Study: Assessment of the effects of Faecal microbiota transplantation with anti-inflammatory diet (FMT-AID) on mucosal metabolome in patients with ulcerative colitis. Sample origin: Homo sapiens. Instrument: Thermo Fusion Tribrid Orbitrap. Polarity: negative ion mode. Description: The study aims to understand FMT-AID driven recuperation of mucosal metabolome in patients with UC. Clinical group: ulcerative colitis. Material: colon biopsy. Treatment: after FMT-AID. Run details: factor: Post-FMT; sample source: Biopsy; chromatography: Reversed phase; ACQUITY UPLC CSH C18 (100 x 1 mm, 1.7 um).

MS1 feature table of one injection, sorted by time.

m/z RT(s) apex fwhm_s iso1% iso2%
115.9207 551 4.2e6 11 - -
215.1291 551 4.8e5 9 - -
130.9442 552 1.6e6 10 - -
293.0501 552 3.5e5 7 - -
247.0443 552 3.0e5 7 - -
329.0861 554 9.6e6 7 20 4
221.0822 554 9.2e5 11 12 -
397.0737 554 4.9e5 7 - -
242.1766 556 7.8e6 9 14 -
100.9336 556 1.5e6 10 - -
310.1643 556 6.0e5 5 - -
369.2291 558 1.7e6 9 22 2
349.2029 558 1.2e6 7 22 -
313.1201 558 5.9e5 9 17 -
251.1293 558 5.4e5 7 13 -
367.2135 558 4.3e5 7 18 -
249.1137 558 2.9e5 9 13 -
193.0872 560 1.4e6 7 12 -
272.1873 560 3.2e5 7 - -
390.2507 560 2.6e5 7 - -
660.1697 561 2.9e6 9 41 8
646.1905 561 4.7e5 9 37 -
207.1029 561 4.7e5 9 11 -
134.8946 561 3.9e5 65 - -
251.0930 561 3.6e5 9 - -
383.2449 561 3.0e5 12 21 -
253.1450 561 2.5e5 18 13 -
351.2187 563 1.8e7 7 22 2
414.2145 563 1.9e6 7 21 -
451.1441 563 1.6e6 7 26 -
387.1954 563 1.5e6 7 21 31
333.2079 563 1.3e6 9 21 -
419.2064 563 1.3e6 9 22 -
315.1972 563 6.8e5 7 19 -
703.4448 563 6.2e5 5 - -
483.1705 563 3.5e5 7 - -
329.2341 565 8.6e5 16 18 -
130.9443 567 4.2e6 11 - -
353.2339 567 2.8e6 9 21 2
173.1184 567 3.5e5 9 9 -
229.1449 567 3.1e5 9 - -
115.9208 568 4.7e6 30 - -
116.9284 568 3.6e6 46 - -
100.9336 568 2.2e6 50 - -
131.9443 568 5.4e5 18 7 -
235.1344 568 2.9e5 9 11 -
128.9498 568 2.4e5 18 - -
420.2520 570 6.4e7 7 25 3
374.2458 570 1.2e7 7 23 2
130.9442 570 4.9e6 18 1 3
410.2230 570 3.3e6 7 22 32
506.1977 570 2.9e6 11 30 3
437.2415 570 2.6e6 9 21 3
492.1821 570 3.7e5 9 25 -
785.4764 570 3.6e5 7 47 31
311.1867 572 2.7e5 9 16 -
375.0534 574 9.2e5 7 - -
329.0477 574 4.6e5 7 - -
265.1485 574 2.9e5 32 - -
293.1766 575 2.1e7 9 19 1
309.1716 575 2.9e6 9 18 1
236.1058 575 1.4e6 7 12 -
361.1643 575 1.1e6 7 17 -
587.3607 575 1.1e6 5 - -
239.1293 575 7.5e5 7 - -
668.4302 575 7.2e5 7 41 -
221.1550 575 6.5e5 7 13 -
329.1533 575 3.9e5 5 - -
220.1472 575 3.8e5 5 - -
397.2606 575 3.1e5 14 19 -
255.0799 575 2.9e5 7 - -
320.2239 577 5.1e5 5 - -
210.0775 577 2.6e5 7 - -
333.2080 579 2.1e6 7 21 2
315.1972 579 2.9e5 7 19 -
568.3637 581 3.8e6 16 29 5
379.2501 581 1.8e6 9 23 -
243.1606 581 1.2e6 7 13 -
327.2338 583 1.8e6 18 23 2
187.1342 583 1.6e6 9 11 -
395.2450 583 1.6e6 7 23 -
500.2798 583 6.7e5 9 - -
459.2039 583 6.7e5 7 27 -
450.3003 583 5.1e5 14 21 -
263.1659 583 3.2e5 5 - -
270.2082 583 3.2e5 5 - -
331.2499 583 2.7e5 7 - -
194.0826 584 9.6e5 7 - -
227.1657 584 4.3e5 9 - -
435.2517 586 2.7e7 9 26 4
471.2284 586 1.9e6 7 25 31
130.9444 586 1.6e6 13 - -
503.2392 586 5.7e5 5 23 -
498.2474 586 4.5e5 7 24 -
507.2729 586 3.5e5 7 24 -
231.1606 586 2.9e5 11 11 -
291.1610 588 4.8e5 7 - -
480.3111 592 1.2e7 14 26 4
390.2410 592 2.1e6 7 22 -
433.2359 592 1.2e6 7 21 -
548.2987 592 5.6e5 14 23 4
267.1145 593 1.4e6 7 17 -
403.1593 593 6.3e5 14 17 -
387.2876 593 3.4e5 5 - -
303.2337 595 2.0e7 14 22 2
335.2236 595 2.5e6 9 21 2
371.2214 595 8.1e5 14 22 -
243.1970 597 2.5e5 9 - -
266.1040 599 4.1e6 7 15 -
361.2393 599 3.7e5 12 23 -
381.2657 599 3.3e5 16 19 -
115.9208 601 3.9e6 32 - -
277.1815 601 2.0e6 9 18 1
311.2232 601 4.9e5 9 17 -
345.1691 601 2.5e5 7 - -
116.9285 602 2.2e6 23 - -
279.2333 602 1.1e6 12 19 -
379.1587 602 3.9e5 14 16 -
363.2551 602 2.7e5 7 - -
279.1972 604 4.4e6 7 19 -
233.1551 604 1.6e6 7 16 -
275.1660 604 7.0e5 7 17 -
347.1849 604 5.0e5 7 19 -
491.2777 604 3.0e5 5 - -
116.9284 606 2.0e6 12 - -
313.2391 608 3.3e5 14 17 -
343.2498 609 5.0e5 9 18 -
594.3793 611 5.7e5 10 29 5
828.5785 611 5.5e5 47 45 12
277.1451 611 3.0e5 10 16 -
281.2127 613 8.8e5 7 18 -
747.5681 613 6.0e5 58 43 -
293.2128 615 1.1e6 7 19 -
315.2545 615 3.0e5 9 16 -
317.2126 616 2.9e6 7 23 -
506.3262 616 1.0e6 10 27 4
269.2126 618 9.5e5 9 17 -
115.9207 620 3.0e6 10 - -
778.5628 620 3.6e5 47 42 11
776.5470 620 3.2e5 45 - -
295.2283 623 1.1e7 9 19 2
271.2283 623 1.3e6 9 18 -
481.3657 623 1.0e6 7 27 -
363.2161 623 6.8e5 7 20 -
250.1452 625 1.5e6 7 14 -
307.2284 625 8.7e5 7 20 -
320.2307 627 7.6e6 9 11 -
387.2161 627 1.8e6 9 23 2
301.2177 627 8.6e5 7 19 -
639.4646 627 8.2e5 5 43 -
355.2052 627 3.0e5 7 21 30
371.2446 627 2.4e5 9 19 -
276.1609 629 2.2e6 7 16 -
317.2135 629 2.0e6 7 18 13
343.2284 629 1.1e6 9 23 -
498.2637 629 8.2e5 7 26 -
329.2490 629 6.2e5 11 24 -
512.3004 630 3.7e5 7 23 -
474.2636 630 2.8e5 9 23 -
116.9283 632 2.1e6 24 - -
450.2636 634 8.9e5 12 23 -
297.2439 634 7.9e5 10 19 -
804.5779 635 1.4e6 40 47 12
347.1721 635 1.0e6 7 12 -
826.5626 635 3.3e5 33 46 -
716.5256 635 2.5e5 28 45 11
321.2439 637 3.3e6 7 22 2
345.2441 637 1.4e6 9 24 -
802.5625 637 5.2e5 26 45 -
115.9207 639 2.8e6 10 - -
538.3162 639 5.6e5 7 25 -
464.3158 641 7.8e6 10 26 3
116.9284 641 1.8e6 9 - -
492.3474 641 5.3e5 12 24 4
551.3867 641 4.5e5 7 33 -
305.2492 642 1.3e6 10 21 2
588.3322 642 7.7e5 7 29 -
500.2798 644 1.8e7 9 28 5
476.2795 644 3.2e6 9 25 3
255.2334 644 2.1e6 10 18 1
524.2796 644 1.5e6 7 29 -
355.1591 644 6.1e5 10 13 -
568.2672 644 4.2e5 9 24 -
329.2492 646 4.7e5 10 23 -
297.2440 648 8.0e5 12 20 -
580.4961 648 4.6e5 26 37 -
568.4960 648 2.7e5 29 33 -
347.2598 649 2.7e6 7 24 2
711.4245 649 1.0e6 7 42 10
435.2512 649 5.5e5 7 22 -
323.2598 649 4.4e5 7 19 -
564.3321 651 9.9e5 7 29 -
529.2819 651 4.6e5 7 29 -
526.2952 653 2.8e6 9 29 3
299.2596 653 1.8e6 10 19 1
385.1162 653 4.3e5 7 - -
283.2647 654 1.6e6 12 21 -
466.3314 656 8.8e5 10 22 3
383.1904 656 7.3e5 12 18 3
502.2951 658 2.6e6 7 28 4
